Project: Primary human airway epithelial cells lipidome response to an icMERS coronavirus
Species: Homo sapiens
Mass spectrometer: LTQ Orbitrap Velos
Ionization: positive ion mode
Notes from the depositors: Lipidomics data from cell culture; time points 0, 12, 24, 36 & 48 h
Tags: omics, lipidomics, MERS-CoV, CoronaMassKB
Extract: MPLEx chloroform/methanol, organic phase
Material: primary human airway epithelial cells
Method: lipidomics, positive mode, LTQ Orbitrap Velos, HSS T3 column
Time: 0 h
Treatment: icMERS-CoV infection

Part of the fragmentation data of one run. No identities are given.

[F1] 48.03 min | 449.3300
strong (>30%): 85.1023 141.1156 142.0897 290.2174 291.1649 308.2838 309.1998 431.5065
medium (5-30%): 143.1570 289.0943

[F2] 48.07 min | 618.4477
strong (>30%): 280.1879 339.3306
medium (5-30%): 308.2240 600.5414
weak (<5%): 182.2360 311.3589 601.5251

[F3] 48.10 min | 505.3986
strong (>30%): 487.5121
medium (5-30%): 209.1696 389.3945 445.3101 447.5252 469.6643 470.5321 484.0310 488.4669 497.0558

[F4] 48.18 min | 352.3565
strong (>30%): 170.1069 226.2784 254.2755 282.3011 310.3448 334.3812 335.3142
medium (5-30%): 113.9559 128.1585 292.7167

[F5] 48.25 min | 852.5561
strong (>30%): 765.6350 767.6571 793.7084 834.4899
medium (5-30%): 184.1398 700.7656 751.6202 790.4714 816.7625 817.6130

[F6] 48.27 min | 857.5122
strong (>30%): 283.0369 575.6302 597.5956
medium (5-30%): 615.6517
weak (<5%): 265.0208 283.8516 479.3429 501.2604 598.5352 839.7659

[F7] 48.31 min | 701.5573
strong (>30%): 184.0796
medium (5-30%): 641.5508 642.5272 683.6863
weak (<5%): 517.4772 518.5627

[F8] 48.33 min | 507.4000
strong (>30%): 489.4667
medium (5-30%): 225.0873 253.0631 447.4664 448.3558 449.3477 450.1216 477.4554 499.2736
weak (<5%): 490.4892

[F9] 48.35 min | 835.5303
strong (>30%): 146.9813 457.2010 475.2116 479.1861 497.1992 567.4376 691.4274 748.4907 750.5022
medium (5-30%): 545.4553

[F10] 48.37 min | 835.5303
strong (>30%): 479.1991 497.3214 750.6042
medium (5-30%): 475.3482 575.6797 748.6454 776.7748 817.5309
weak (<5%): 650.8132 775.7954

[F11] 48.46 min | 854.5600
strong (>30%): 287.0355 669.8121 767.6454 769.6144 794.5823 796.8843 836.7251 837.7051
medium (5-30%): 726.6881 795.6514

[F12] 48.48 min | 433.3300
strong (>30%): 127.1498 141.0385 149.0096 275.0850 289.0857 415.3856
medium (5-30%): 85.1014 293.1654 307.2132 416.2753
